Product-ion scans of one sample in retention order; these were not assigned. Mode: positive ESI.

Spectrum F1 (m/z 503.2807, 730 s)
# Peak m/z, height
503.2800, 999
501.5858, 176
457.2706, 288
368.3154, 161
309.1304, 142
297.1388, 142
184.8852, 148
160.0507, 172
135.0020, 266
123.0383, 140

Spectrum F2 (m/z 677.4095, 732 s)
# Peak m/z, height
677.4072, 999
675.5073, 231
447.2998, 179
415.8662, 173
269.9865, 161
226.9942, 193
216.9229, 196
186.9907, 182
158.9688, 188
139.0720, 196

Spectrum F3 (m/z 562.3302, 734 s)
# Peak m/z, height
560.5186, 999
560.3795, 735
559.5165, 909
559.3773, 513
405.9864, 275
308.2232, 245
305.1701, 226
301.2070, 234
226.9505, 336
162.9943, 234

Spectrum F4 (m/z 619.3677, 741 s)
# Peak m/z, height
619.3688, 999
617.4006, 275
573.3674, 175
467.3039, 145
445.2805, 136
418.9911, 145
366.9824, 134
266.9871, 131
242.2842, 145
185.9188, 143

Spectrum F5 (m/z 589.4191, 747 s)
# Peak m/z, height
589.4135, 520
587.5473, 999
543.3592, 160
521.4089, 133
365.0283, 149
320.8655, 129
243.9397, 156
222.0832, 203
221.0808, 615
161.0186, 140

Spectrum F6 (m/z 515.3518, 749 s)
# Peak m/z, height
515.3527, 999
513.4208, 149
513.3855, 154
470.3372, 168
461.2593, 144
221.0023, 191
158.9672, 182
107.9680, 137
103.0939, 135
102.0872, 135

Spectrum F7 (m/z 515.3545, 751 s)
# Peak m/z, height
515.3543, 999
451.2054, 117
305.1870, 119
293.7940, 126
284.3011, 117
283.2630, 142
184.9143, 138
181.9528, 124
153.8280, 128
99.1126, 136

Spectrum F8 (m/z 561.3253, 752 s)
# Peak m/z, height
561.3215, 999
559.5146, 685
559.3805, 779
537.3510, 133
493.0801, 140
427.2750, 128
371.2366, 135
234.9821, 158
222.8684, 167
80.9480, 163

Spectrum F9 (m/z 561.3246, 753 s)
# Peak m/z, height
561.3190, 999
559.5164, 613
559.4365, 191
559.3762, 642
558.4747, 174
515.3748, 154
330.8473, 166
258.0689, 157
255.1711, 154
164.1867, 152

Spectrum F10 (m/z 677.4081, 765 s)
# Peak m/z, height
677.4018, 999
675.4229, 110
650.4957, 101
521.3268, 114
463.2952, 106
409.2939, 98
336.8004, 114
184.8904, 101
148.1182, 112
107.9663, 117

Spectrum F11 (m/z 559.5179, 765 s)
# Peak m/z, height
559.5154, 999
426.9624, 176
411.4765, 181
376.9504, 183
330.8420, 197
226.9481, 306
218.9260, 176
216.9203, 279
158.9628, 412
80.9642, 166

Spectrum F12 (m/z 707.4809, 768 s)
# Peak m/z, height
707.4726, 224
705.4484, 207
642.5300, 200
640.4962, 391
639.8823, 167
639.4927, 999
551.3251, 252
417.2507, 167
191.0001, 163
161.0537, 158

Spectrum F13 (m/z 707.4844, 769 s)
# Peak m/z, height
704.4717, 103
641.5068, 210
640.4993, 421
639.4959, 999
551.3306, 122
449.2923, 99
340.3048, 100
325.2084, 115
269.9974, 108
91.9794, 115

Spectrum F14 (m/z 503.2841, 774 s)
# Peak m/z, height
503.2829, 999
457.2764, 403
411.6545, 148
399.2353, 148
392.7159, 166
371.2031, 150
301.1422, 150
299.2548, 161
252.8811, 145
177.1088, 161

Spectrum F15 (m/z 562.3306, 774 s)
# Peak m/z, height
562.3362, 766
560.6203, 260
560.5167, 999
560.3867, 590
559.5132, 593
559.4655, 337
559.3771, 950
331.3436, 257
327.3430, 398
99.0814, 245

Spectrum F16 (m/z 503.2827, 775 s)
# Peak m/z, height
503.2820, 999
459.2101, 147
439.1325, 136
419.6625, 147
208.9814, 154
175.0329, 127
170.9803, 122
124.0464, 161
121.0909, 134
107.9643, 124

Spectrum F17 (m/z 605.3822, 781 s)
# Peak m/z, height
603.4076, 598
591.2000, 141
539.3915, 239
538.4035, 430
537.4782, 139
537.3946, 999
463.2652, 124
445.1089, 153
327.9830, 141
278.1946, 143

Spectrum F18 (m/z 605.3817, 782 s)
# Peak m/z, height
603.7052, 109
603.4043, 490
557.3990, 102
540.3823, 106
539.3893, 83
538.3929, 285
537.3906, 999
457.2598, 83
340.1789, 99
255.2312, 104

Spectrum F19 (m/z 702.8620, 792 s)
# Peak m/z, height
639.4772, 80
601.4592, 126
498.8960, 167
431.9080, 99
430.9130, 889
362.9290, 616
294.9393, 294
226.9507, 999
184.0709, 212
90.9772, 135

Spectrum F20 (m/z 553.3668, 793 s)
# Peak m/z, height
551.7031, 130
551.6266, 260
550.6304, 999
523.8395, 132
417.2140, 130
308.1571, 130
216.9227, 253
191.9352, 160
90.9754, 150
89.0611, 135

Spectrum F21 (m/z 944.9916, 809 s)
# Peak m/z, height
944.9904, 831
822.4937, 799
798.6623, 999
705.9844, 694
418.8554, 652
346.8252, 610
314.9247, 578
311.9544, 673
288.3444, 631
247.8980, 747

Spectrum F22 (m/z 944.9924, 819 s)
# Peak m/z, height
945.0020, 999
822.4538, 426
799.0275, 330
604.4138, 365
543.2975, 370
289.9229, 456
248.9884, 370
248.9005, 330
227.1052, 340
204.0021, 360

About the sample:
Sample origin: Mus musculus
Instrument: maXis
This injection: method: extraction methanol-water (1:1); C18 positive ESI; health: healthy; genotype: specific pathogen free; extract: methanol-water (1:1); sex: female
Data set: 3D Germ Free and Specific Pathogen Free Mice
